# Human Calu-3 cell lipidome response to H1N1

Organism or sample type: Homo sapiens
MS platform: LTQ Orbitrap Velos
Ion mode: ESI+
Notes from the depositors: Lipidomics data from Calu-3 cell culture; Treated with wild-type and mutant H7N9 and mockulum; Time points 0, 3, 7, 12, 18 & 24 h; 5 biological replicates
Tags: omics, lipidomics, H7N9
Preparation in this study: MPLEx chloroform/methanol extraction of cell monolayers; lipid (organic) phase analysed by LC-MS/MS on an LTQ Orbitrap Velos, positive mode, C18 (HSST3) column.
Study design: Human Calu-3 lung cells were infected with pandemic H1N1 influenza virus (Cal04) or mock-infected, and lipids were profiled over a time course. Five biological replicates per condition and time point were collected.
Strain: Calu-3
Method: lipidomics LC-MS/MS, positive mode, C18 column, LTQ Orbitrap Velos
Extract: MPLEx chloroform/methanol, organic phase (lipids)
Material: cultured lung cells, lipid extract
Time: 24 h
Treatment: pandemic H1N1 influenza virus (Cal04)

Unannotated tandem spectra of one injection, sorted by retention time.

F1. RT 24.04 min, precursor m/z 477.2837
339.1514   62
357.1647   66
371.1415   97
373.2202   85
391.9194   163
403.2157   93
413.3481   88
417.0998   176
421.1699   143
433.4537   112
441.2704   117
444.4985   87
445.3280   104
450.1747   72
459.1146   999
460.2828   773
469.0238   120
477.2816   903

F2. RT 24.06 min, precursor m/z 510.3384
244.0417   92
311.2652   999
338.3263   101
425.2162   36
430.4028   875
450.2993   30
455.2007   31
492.4094   167
493.3879   313
501.6854   65

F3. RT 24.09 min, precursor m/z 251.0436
109.1083   35
117.1049   62
147.1450   37
149.1388   39
163.1449   36
171.1623   46
173.0983   32
175.0606   368
177.1398   34
181.1662   35
193.0797   146
195.1291   43
205.2433   30
207.0015   32
223.1855   35
233.2212   999

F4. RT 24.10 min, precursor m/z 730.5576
97.0999   69
111.1151   46
117.0893   134
131.0682   40
133.0840   999
177.1094   251
184.0705   112
221.1347   32
330.9556   107
390.0293   67

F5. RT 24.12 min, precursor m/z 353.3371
95.0843   430
97.0999   427
109.0997   999
111.1153   456
121.0995   100
123.1152   713
125.1307   166
127.1100   190
135.1149   101
137.1305   477
149.1303   282
151.1459   589
163.1459   94
165.1614   170
177.1613   117
179.1767   80
191.1765   348
193.1921   135

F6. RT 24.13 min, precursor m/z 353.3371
95.0695   266
109.0239   633
111.0684   201
123.0728   719
125.1031   236
137.1397   396
151.0759   997
165.1212   539
179.1257   337
191.1067   402
193.2073   971
207.1086   269
233.2445   274
247.1848   267
291.3279   183
309.2107   331
317.2523   917
335.2679   999

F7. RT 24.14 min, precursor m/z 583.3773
163.1093   34
199.1297   155
219.1711   999
309.2743   144
310.2786   33
337.0185   39
338.0220   58
339.0236   52
394.0839   40
395.0856   52
471.1161   38
527.1782   101

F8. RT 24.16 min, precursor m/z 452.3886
133.0840   539
151.0945   44
177.1097   116
195.1194   45
239.1453   183
258.2756   106
280.2958   999
298.3061   325
378.2713   109
434.2956   197
435.3625   57

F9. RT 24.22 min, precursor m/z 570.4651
199.1297   46
213.1452   898
283.2591   999
297.2747   31
570.4641   359

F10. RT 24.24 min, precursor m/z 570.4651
213.1224   537
214.1388   32
283.2228   999
284.2324   114
297.2879   35
371.2632   51
552.4388   50
553.4319   111
562.0983   71

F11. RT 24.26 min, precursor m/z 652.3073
125.0942   34
133.0838   103
157.0831   190
159.1979   34
167.1328   33
184.0704   529
185.0736   48
283.2575   57
309.2729   45
373.8571   31
383.9999   31
506.3368   48
511.3875   86
579.2160   128
581.2283   36
593.9548   31
635.2788   999

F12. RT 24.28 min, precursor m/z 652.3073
511.5295   62
634.4809   112
635.3684   999
636.1474   41

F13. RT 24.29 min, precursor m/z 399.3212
95.0843   81
97.0636   678
109.0634   868
109.0998   148
111.0425   109
121.0995   84
123.0787   93
127.1098   97
133.0993   80
135.1148   100
143.0082   85
147.1147   77
149.1304   75
199.0699   430
271.2018   89
309.2743   999
310.2779   646
381.3098   355

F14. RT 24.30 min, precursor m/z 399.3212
199.0545   131
255.1509   248
257.2148   33
269.1768   78
271.1819   116
273.2333   87
299.1165   999
309.3303   120
310.2943   116
311.1851   39
339.1109   47
353.3390   36
363.3713   82
381.2768   614
382.2130   38

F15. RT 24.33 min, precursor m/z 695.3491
99.8947   56
131.1586   55
133.0841   214
177.1089   72
184.0704   999
185.0751   101
224.7437   66
285.7101   56
294.9480   285
355.0357   60
430.8140   56
508.6927   65
518.6723   54
562.1795   64
610.3113   200
635.2847   120
674.2188   64
695.3398   166

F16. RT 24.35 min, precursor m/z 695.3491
184.2012   400
273.9384   216
335.1564   314
393.1679   236
466.1801   269
597.5418   319
605.7389   314
610.3940   403
621.3157   242
622.1819   208
634.3935   230
635.3565   497
637.6683   328
639.3107   320
676.8213   431
677.5056   999
678.6328   499
686.8086   420

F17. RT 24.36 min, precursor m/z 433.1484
98.9830   999
208.9502   213
210.9471   286
212.9439   32
244.9941   65
320.9153   45
321.0243   35
322.9116   32
377.0869   77
433.1478   260

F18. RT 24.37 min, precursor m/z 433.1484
208.9142   51
210.8638   53
318.9283   65
320.8523   594
322.8467   406
377.0826   999
415.4175   43

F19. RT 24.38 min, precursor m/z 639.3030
337.0191   36
338.0219   36
393.0805   61
394.0839   93
395.0856   87
471.1158   38
526.1750   165
527.1782   348
582.2371   209
583.2398   999
639.3032   146

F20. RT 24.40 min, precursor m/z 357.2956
95.0843   186
101.0582   120
103.0529   178
109.0996   113
115.0373   532
167.0831   168
191.0831   95
227.9221   418
237.9188   89
255.1347   222
267.9633   236
276.8119   81
287.0038   171
296.2905   827
301.1170   112
316.8534   999
326.8476   193
357.2949   604

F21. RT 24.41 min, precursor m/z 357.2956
113.1493   58
115.0412   384
133.0284   101
227.0469   108
241.1683   49
245.1813   999
282.1414   78
296.2903   271
297.0630   90
301.0677   50
311.1404   95
313.3062   48
315.2595   42
321.3103   73
329.1342   60
339.1928   518
340.1698   174
340.9868   55

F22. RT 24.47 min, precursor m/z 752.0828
115.0740   408
133.0842   132
143.0683   999
164.9175   63
171.0630   184
181.0439   75
184.0704   295
215.1237   92
283.2587   201
309.1269   82
381.1462   78
393.2203   96
421.2121   144
437.2067   82
562.2453   334
593.3185   205
594.3255   64
647.0390   75

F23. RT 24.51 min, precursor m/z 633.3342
265.2218   483
283.2242   193
341.0621   302
377.3239   213
433.1972   433
470.5003   194
548.2716   572
557.5893   241
561.3672   267
572.1888   537
573.3265   515
575.3294   192
595.2277   228
597.2112   303
601.2907   436
614.7821   258
615.4256   999
616.4415   380

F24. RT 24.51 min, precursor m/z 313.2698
95.0843   105
97.1000   38
103.0741   16
109.0997   83
111.0431   6
111.1153   13
117.0895   8
123.1151   47
125.1303   6
129.0528   6
137.1305   23
151.1460   9
165.1618   6
183.0989   7
221.2232   11
239.2333   46
257.2438   121
313.2693   999

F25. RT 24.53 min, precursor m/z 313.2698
95.1077   153
109.1492   139
111.0992   82
123.0692   137
137.1321   104
183.2106   57
201.1919   76
205.1072   158
221.1505   165
239.2166   865
253.0868   108
254.2021   72
257.2371   999
263.2923   83
267.2454   148
281.1902   464
295.2307   313
296.2365   62

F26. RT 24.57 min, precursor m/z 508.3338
367.3264   999
490.3168   161

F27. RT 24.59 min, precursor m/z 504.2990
120.9645   34
341.3005   110
443.2469   133
461.2574   999
504.2979   61

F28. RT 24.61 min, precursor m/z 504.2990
443.2471   999
461.2723   831
486.3405   188
487.3735   55

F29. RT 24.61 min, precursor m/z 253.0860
95.0845   154
108.9251   723
109.0995   120
116.9664   529
123.1148   74
126.9353   122
132.9610   150
133.0989   66
137.1306   73
150.9533   198
168.9814   999
192.9995   126
195.0332   474
196.1673   76
211.0271   127
229.9202   381
235.2019   113
239.9154   146

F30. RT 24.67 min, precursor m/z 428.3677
309.2411   999
318.9506   159
325.3800   49
369.3023   121
410.2435   31
